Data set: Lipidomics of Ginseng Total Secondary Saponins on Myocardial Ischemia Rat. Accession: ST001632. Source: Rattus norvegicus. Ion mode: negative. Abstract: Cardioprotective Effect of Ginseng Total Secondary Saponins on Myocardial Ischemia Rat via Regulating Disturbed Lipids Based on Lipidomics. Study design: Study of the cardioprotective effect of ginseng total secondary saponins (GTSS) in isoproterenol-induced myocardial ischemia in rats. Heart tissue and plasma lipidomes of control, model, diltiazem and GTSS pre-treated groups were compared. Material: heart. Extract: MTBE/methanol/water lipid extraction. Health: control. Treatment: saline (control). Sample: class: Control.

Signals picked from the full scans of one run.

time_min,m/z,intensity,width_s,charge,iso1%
3.31,723.503,1.4e4,5,1,49
3.42,836.587,2.7e4,5,1,48
6.65,943.654,4.5e4,7,1,49
6.65,1056.739,3.4e4,8,1,59
6.65,867.412,1.4e4,5,1,39
6.68,661.276,6.4e4,11,1,29
6.83,975.660,3.1e4,8,1,55
6.83,899.417,1.5e4,5,1,46
6.85,601.256,2.3e5,26,1,30
6.85,623.237,4.9e4,25,1,27
6.85,1088.746,1.6e4,8,1,64
6.94,586.316,2.4e4,5,1,29
7.03,498.263,3.4e4,5,1,30
7.03,740.493,2.3e4,28,1,41
7.03,713.474,1.4e4,27,-,-
7.08,595.289,1.4e5,5,1,29
7.08,663.276,2.6e4,5,1,27
7.08,643.289,2.5e4,7,1,42
7.10,987.680,4.1e4,7,1,57
7.10,1100.766,3.3e4,7,1,64
7.12,929.472,1.5e4,4,1,50
7.14,619.288,8.1e5,5,1,27
7.14,687.276,8.6e4,7,1,29
7.14,755.264,1.7e4,7,1,45
7.18,568.269,6.0e4,5,1,32
7.18,853.578,2.3e4,25,1,38
7.18,826.559,1.6e4,22,1,39
7.23,544.269,4.8e4,5,1,27
7.27,595.290,5.0e4,7,1,28
7.32,538.316,4.0e4,8,1,25
7.34,1102.761,2.2e4,10,-,-
7.34,931.467,1.5e4,5,1,49
7.36,623.345,2.1e4,5,1,43
7.36,645.327,1.7e4,5,1,34
7.38,989.675,3.2e4,11,1,61
7.38,819.449,1.3e4,5,-,-
7.39,1103.764,1.7e4,10,1,33
7.41,507.273,4.9e4,5,1,27
7.41,878.502,3.3e4,4,1,48
7.43,680.317,7.3e4,5,1,34
7.43,830.501,3.3e4,6,1,50
7.43,713.473,1.4e4,6,-,-
7.45,612.329,8.7e5,5,1,30
7.45,632.317,1.2e5,5,1,29
7.47,564.329,1.3e6,5,1,28
7.47,1083.663,1.2e5,5,1,56
7.47,723.502,2.1e4,5,1,32
7.47,504.309,1.5e4,6,-,-
7.47,836.586,1.3e4,6,1,52
7.48,1155.663,3.4e4,4,1,60
7.50,588.329,2.2e6,6,1,28
7.50,1131.662,1.4e5,7,1,60
7.50,1107.662,1.2e5,5,1,65
7.50,656.317,4.7e4,6,1,33
7.50,1091.610,2.2e4,5,1,54
7.52,528.309,3.7e4,5,1,29
7.53,1067.608,2.8e5,5,1,60
7.53,524.258,2.6e4,4,1,27
7.53,1135.597,1.5e4,7,1,56
7.55,1049.561,3.8e5,5,1,63
7.55,592.264,5.3e4,7,1,22
7.55,1071.544,1.8e4,6,1,69
7.55,476.272,1.3e4,5,-,-
7.57,524.277,2.2e6,7,1,26
7.57,476.278,8.4e4,7,1,37
7.58,529.304,1.4e4,5,-,-
7.60,1025.561,3.2e5,9,1,58
7.60,1047.543,2.1e4,14,1,58
7.62,977.563,9.4e4,5,1,58
7.62,500.270,5.0e4,8,1,17
7.62,507.272,3.3e4,5,1,30
7.63,1001.561,7.7e5,5,1,55
7.63,1023.543,3.5e4,6,1,63
7.63,500.781,2.6e4,5,-,-
7.65,500.277,9.8e5,7,1,26
7.66,1019.609,1.4e5,6,1,51
7.66,571.288,3.0e4,6,1,30
7.66,501.274,1.8e4,5,-,-
7.66,504.309,1.5e4,3,-,-
7.68,564.330,5.8e5,6,1,28
7.68,1043.609,1.9e5,8,1,53
7.68,1083.661,3.0e4,4,1,45
7.68,632.317,2.2e4,6,1,33
7.68,528.309,1.7e4,7,1,42
7.70,588.329,5.5e5,6,1,31
7.70,1049.562,1.4e5,5,1,64
7.70,592.264,5.3e4,6,1,23
7.70,1107.662,4.1e4,5,1,55
7.70,656.316,2.2e4,7,1,30
7.70,1131.662,1.6e4,5,1,62
7.71,1093.626,1.4e4,6,1,47
7.73,614.345,7.5e4,6,1,34
7.73,597.303,1.4e4,8,-,-
7.76,977.562,1.4e5,5,1,59
7.76,476.278,1.2e5,5,1,26
7.76,582.283,4.7e4,5,1,30
7.76,953.563,2.4e4,5,1,47
7.76,1069.620,2.2e4,10,1,54
7.76,544.265,2.0e4,7,-,-
7.76,999.544,1.8e4,6,1,67
7.76,615.269,1.3e4,6,1,30
7.78,500.277,9.7e5,6,1,23
7.78,1001.561,4.8e5,5,1,53
7.78,1023.543,3.9e4,6,1,59
7.78,500.781,1.5e4,5,-,-
7.80,568.264,9.0e4,9,1,29
7.80,853.575,2.2e4,13,1,47
7.81,526.293,6.0e5,5,1,27
7.81,1027.578,1.2e5,5,1,58
7.81,558.283,6.5e4,6,1,32
7.83,495.251,6.4e4,7,1,25
7.83,995.609,5.6e4,6,1,62
7.83,1053.593,4.2e4,4,1,55
7.83,522.283,2.4e4,5,1,24
7.83,996.536,2.1e4,5,1,61
7.85,1021.625,4.4e4,4,1,53
7.85,594.280,3.5e4,6,1,35
7.85,1022.551,1.4e4,5,-,-
7.86,540.329,6.1e5,6,1,24
7.86,608.317,4.5e4,6,-,-
7.86,1035.661,2.0e4,5,1,62
7.86,852.484,1.8e4,11,1,41
7.86,990.583,1.4e4,4,1,51
7.88,820.515,3.6e4,5,1,40
7.88,826.469,2.4e4,5,1,49
7.90,590.345,7.0e4,6,1,29
7.90,614.345,4.8e4,6,1,33
7.90,773.442,3.9e4,5,1,43
7.90,1003.687,2.7e4,10,1,62
7.90,943.509,2.2e4,5,1,58
7.90,942.583,2.1e4,6,1,61
7.90,948.536,2.0e4,5,1,48
7.90,972.536,1.7e4,5,1,51
7.90,966.583,1.5e4,6,1,54
7.92,471.251,9.0e4,5,1,29
7.92,919.510,4.1e4,5,1,57
7.92,797.442,2.8e4,5,1,41
7.92,895.509,2.7e4,4,1,46
7.92,539.238,2.0e4,8,1,26
7.92,515.239,1.5e4,5,-,-
7.93,447.251,7.1e4,6,1,27
7.93,597.303,3.3e4,9,1,28
7.93,452.278,2.7e4,6,1,20
7.93,1116.771,1.7e4,11,1,66
7.95,483.272,3.7e4,8,1,22
7.95,974.552,1.5e4,9,1,48
7.95,998.552,1.4e4,9,1,40
7.97,502.293,2.2e4,5,1,26
7.97,1053.594,1.5e4,5,-,-
7.99,594.280,3.8e4,5,1,32
8.01,509.288,5.5e4,7,1,23
8.01,853.575,2.3e4,7,-,-
8.01,572.298,2.0e4,6,1,33
8.04,540.320,2.7e4,5,1,33
8.04,1004.620,2.3e4,5,1,47
8.04,676.305,2.1e4,9,1,30
8.06,1035.663,2.5e5,5,1,55
8.06,608.317,1.5e5,7,1,28
8.06,1103.651,4.4e4,5,1,61
8.06,480.309,1.3e4,10,1,20
8.08,540.329,2.3e6,5,1,26
8.08,723.502,1.9e4,9,1,40
8.11,1061.677,1.1e5,5,1,59
8.11,1021.626,3.8e4,6,1,51
8.11,1129.666,1.7e4,5,1,66
8.13,566.345,1.2e6,7,1,26
8.13,947.610,7.5e4,6,1,50
8.13,634.332,6.0e4,11,1,30
8.13,1087.694,4.7e4,7,1,59
8.13,594.280,2.3e4,6,1,32
8.15,1047.641,4.4e4,6,1,53
8.15,979.578,3.9e4,5,1,50
8.17,452.278,2.0e5,5,1,21
8.17,973.625,1.4e5,6,1,50
8.17,905.563,7.3e4,5,1,43
8.17,1041.612,2.2e4,6,1,56
8.17,927.545,1.5e4,5,1,44
8.18,520.265,2.1e4,7,1,21
8.22,509.288,3.0e4,5,-,-
8.22,999.641,2.8e4,18,1,49
8.22,826.558,2.8e4,20,-,-
8.22,931.579,1.8e4,6,1,47
8.25,478.294,9.7e4,8,-,-
8.25,546.281,2.3e4,5,1,26
8.25,552.309,1.6e4,5,-,-
8.25,957.595,1.4e4,7,1,63
8.31,616.361,6.9e4,5,1,33
8.31,902.552,2.3e4,10,1,49
8.33,423.252,1.0e5,5,1,25
8.33,944.599,9.5e4,5,1,54
8.33,847.510,5.9e4,5,1,52
8.33,491.239,2.7e4,7,1,25
8.33,869.492,1.7e4,5,1,40
8.33,1012.587,1.4e4,7,1,64
8.35,1087.695,2.1e4,7,1,61
8.38,1049.657,4.5e4,5,1,57
8.38,952.568,3.0e4,4,1,49
8.40,596.296,6.4e4,7,1,33
8.42,528.309,4.3e5,7,1,29
8.42,1057.625,3.5e4,5,1,56
8.44,1007.610,5.6e4,7,1,54
8.44,868.516,3.0e4,7,1,45
8.44,592.361,2.7e4,7,1,39
8.44,1130.788,1.8e4,8,1,83
8.44,1029.592,1.4e4,5,1,50
8.45,546.281,5.8e4,9,1,27
8.45,818.500,4.7e4,5,1,40
8.45,957.595,4.6e4,7,1,50
8.47,1017.705,2.6e4,10,1,62
8.49,478.294,1.4e5,8,1,28
8.56,1057.628,1.8e4,4,1,52
8.56,597.300,1.6e4,7,-,-
8.60,554.346,7.4e4,7,1,29
8.62,449.268,2.9e4,5,1,24
8.62,592.362,1.7e4,7,-,-
8.62,517.255,1.5e4,7,1,21
8.67,599.320,4.0e5,8,1,27
8.67,667.307,5.9e4,8,1,33
8.67,735.295,1.5e4,8,1,36
8.69,740.492,4.1e4,17,1,40
8.69,853.577,3.6e4,19,1,41
8.71,466.294,1.8e4,9,1,29
8.78,524.300,7.3e4,7,1,28
8.78,546.282,1.5e4,5,1,18
9.00,511.305,2.3e4,5,1,31
9.02,480.310,8.6e4,5,1,25
9.07,568.337,2.6e4,9,1,16
9.09,704.336,3.5e4,9,1,31
9.11,568.361,3.2e6,6,1,27
9.11,636.348,2.1e5,7,1,28
9.11,739.532,1.7e4,5,1,47
9.13,1091.726,2.4e5,6,1,63
9.13,715.531,6.4e4,5,1,46
9.13,1159.715,3.5e4,5,1,73
9.13,723.502,2.3e4,9,1,42
9.13,714.535,1.9e4,5,-,-
9.13,585.351,1.5e4,10,1,35
9.13,558.333,1.5e4,7,1,31
9.15,508.341,3.7e4,9,1,22
9.15,568.346,2.9e4,4,-,-
9.18,1071.660,3.6e4,5,1,57
9.20,1003.671,2.7e5,6,1,50
9.22,480.308,1.5e6,6,1,20
9.23,961.624,5.0e5,6,1,49
9.23,548.296,1.2e5,8,1,28
9.23,983.606,8.5e4,6,1,52
9.23,1051.595,1.9e4,6,1,55
9.23,480.812,1.9e4,5,-,-
9.23,918.584,1.5e4,5,1,43
9.25,853.576,4.0e4,18,1,47
9.25,740.491,3.6e4,20,1,41
9.25,480.293,2.3e4,6,1,40
9.27,826.557,3.0e4,17,1,44
9.27,616.283,2.3e4,9,1,28
9.27,713.473,2.0e4,21,1,39
9.32,519.270,1.1e5,9,1,23
9.32,932.598,1.0e5,6,1,49
9.32,954.580,2.8e4,6,1,41
9.32,594.376,2.6e4,6,1,38
9.32,974.645,1.4e4,8,1,65
9.34,451.282,3.5e5,4,1,19
9.34,903.572,1.6e5,5,1,48
9.36,925.554,4.1e4,7,1,45
9.36,587.257,1.9e4,10,1,26
9.41,506.325,2.1e4,8,1,24
9.59,667.533,1.6e4,4,1,37
9.61,582.379,4.0e4,8,1,29
9.72,494.326,2.5e4,8,1,27
9.81,719.564,2.0e4,4,1,47
10.07,596.394,2.6e4,7,1,23
10.14,508.342,1.3e4,7,-,-
10.32,758.403,3.2e4,5,1,46
10.32,712.397,1.9e4,5,1,42
10.32,775.393,1.7e4,5,-,-
10.36,776.413,1.9e4,9,1,47
10.45,740.493,5.9e4,5,1,42
10.45,853.578,4.2e4,5,1,43
10.45,826.559,3.7e4,5,1,45
10.45,713.474,3.6e4,5,1,37
10.45,723.503,2.2e4,5,1,42
10.50,750.389,7.9e4,7,1,43
10.50,799.430,2.3e4,5,1,48
10.52,760.418,1.9e5,8,1,46
10.52,714.412,8.3e4,9,1,40
10.52,777.408,3.7e4,7,1,44
10.52,828.407,3.3e4,5,1,55
10.59,761.411,8.0e4,7,1,47
10.59,783.434,4.2e4,7,1,55
10.59,812.410,2.5e4,8,1,49
10.61,744.421,4.6e6,5,1,47
10.61,698.417,1.7e6,4,1,42
10.61,734.393,1.9e5,7,1,47
10.61,508.282,3.7e4,5,1,27
10.61,980.674,1.5e4,4,-,-
10.61,745.456,1.5e4,4,1,20
10.61,745.442,1.4e4,4,-,-
10.63,699.405,2.0e4,6,1,23
10.75,740.493,8.9e4,8,1,36
10.75,723.503,7.2e4,4,1,38
10.75,713.474,7.0e4,8,1,40
10.75,826.559,6.0e4,8,1,48
10.75,853.578,5.4e4,9,1,51
10.75,836.588,3.1e4,7,1,44
10.84,1013.477,1.8e4,13,-,-
10.86,923.506,6.3e5,10,1,45
10.86,945.488,8.4e4,10,1,48
10.86,461.753,2.7e4,9,2,44
11.17,861.470,2.2e4,10,1,49
11.17,925.526,1.8e4,9,1,54
11.23,878.482,1.6e4,4,-,-
11.25,714.477,1.9e4,12,-,-
11.25,715.471,1.6e4,9,-,-
11.28,911.485,2.0e4,8,1,53
11.30,923.504,7.7e5,7,1,45
11.30,945.488,8.4e4,5,1,50
11.30,461.753,3.2e4,7,2,51
11.30,837.469,3.2e4,5,1,44
11.30,879.476,2.6e4,7,1,45
11.30,862.487,1.9e4,7,-,-
11.30,1013.476,1.8e4,5,1,55
11.30,714.413,1.3e4,5,1,36
11.35,887.487,1.7e4,11,1,56
11.37,863.462,6.3e4,4,-,-
11.41,863.482,3.4e6,15,1,47
11.41,431.742,1.1e5,13,2,49
11.41,431.747,2.9e4,13,2,47
11.42,887.470,1.8e4,23,-,-
11.42,954.458,1.7e4,23,1,27
11.42,864.454,1.3e4,8,1,28
11.53,817.502,3.3e4,7,1,52
11.59,639.411,4.0e4,5,1,37
11.59,564.344,3.4e4,4,1,29
11.59,889.500,3.1e4,10,1,50
11.60,849.469,5.3e4,12,1,45
11.64,925.524,1.8e4,7,1,61
11.64,867.518,1.6e4,4,1,56
11.64,872.545,1.5e4,5,1,51
11.70,740.493,1.3e5,5,1,34
11.70,853.576,1.0e5,5,1,43
11.70,713.474,1.0e5,5,1,37
11.71,826.558,8.8e4,6,1,48
11.71,939.641,2.8e4,13,1,52
11.71,966.662,1.9e4,5,1,48
11.71,738.508,1.7e4,6,1,48
11.73,769.502,4.6e4,7,1,46
11.73,836.586,1.9e4,18,-,-
11.73,830.497,1.4e4,5,1,73
11.73,723.502,1.3e4,19,1,36
11.75,881.517,1.2e5,11,1,50
11.75,869.533,4.5e4,5,1,56
11.75,953.454,3.5e4,32,-,-
11.75,922.559,2.0e4,4,1,48
11.75,793.502,1.7e4,7,1,59
11.75,863.450,1.3e4,8,-,-
11.77,865.500,2.4e5,5,1,52
11.77,885.465,2.0e5,6,1,41
11.77,857.517,1.4e5,4,1,52
11.77,848.543,8.4e4,10,1,50
11.77,784.492,6.5e4,5,1,44
11.77,575.356,3.6e4,5,1,36
11.77,863.434,3.2e4,5,1,35
11.77,943.700,3.1e4,5,1,59
11.77,574.360,1.6e4,7,-,-
11.77,863.507,1.4e4,7,-,-
11.78,887.484,4.3e4,5,1,49
11.78,531.350,4.1e4,5,1,23
11.78,942.704,2.8e4,6,-,-
11.78,764.523,2.2e4,5,1,43
11.78,822.529,1.8e4,5,1,59
11.80,819.517,1.2e5,5,1,52
11.80,745.550,3.3e4,6,1,46
11.80,834.506,2.1e4,4,1,55
11.80,941.701,1.7e4,8,-,-
11.80,940.705,1.4e4,10,-,-
11.82,844.512,2.6e4,4,1,52
11.82,743.487,1.8e4,5,1,44
11.84,740.492,8.5e4,6,-,-
11.84,853.576,8.4e4,6,-,-
11.84,615.390,2.1e4,5,1,38
11.85,898.559,1.3e5,4,1,54
11.87,769.501,5.2e5,5,1,43
11.87,877.499,1.7e5,5,1,48
11.87,837.489,2.1e4,5,1,49
11.89,736.492,2.4e4,5,1,45
11.89,907.534,2.1e4,5,1,59
11.89,806.497,1.7e4,5,1,49
11.91,874.558,1.2e6,5,1,51
11.91,942.547,8.4e4,5,1,57
11.91,437.280,3.9e4,7,2,63
11.91,798.528,3.8e4,5,1,50
11.91,1010.535,1.3e4,5,1,52
11.93,836.523,2.0e4,6,1,54
11.94,771.518,3.7e4,3,1,47
11.94,810.507,3.6e4,5,1,41
11.94,760.492,2.4e4,11,1,41
11.96,857.517,3.4e5,4,1,45
11.96,774.528,4.8e4,5,1,44
11.96,925.505,1.7e4,4,-,-
11.98,892.531,1.8e4,5,1,44
11.98,836.543,1.6e4,5,1,63
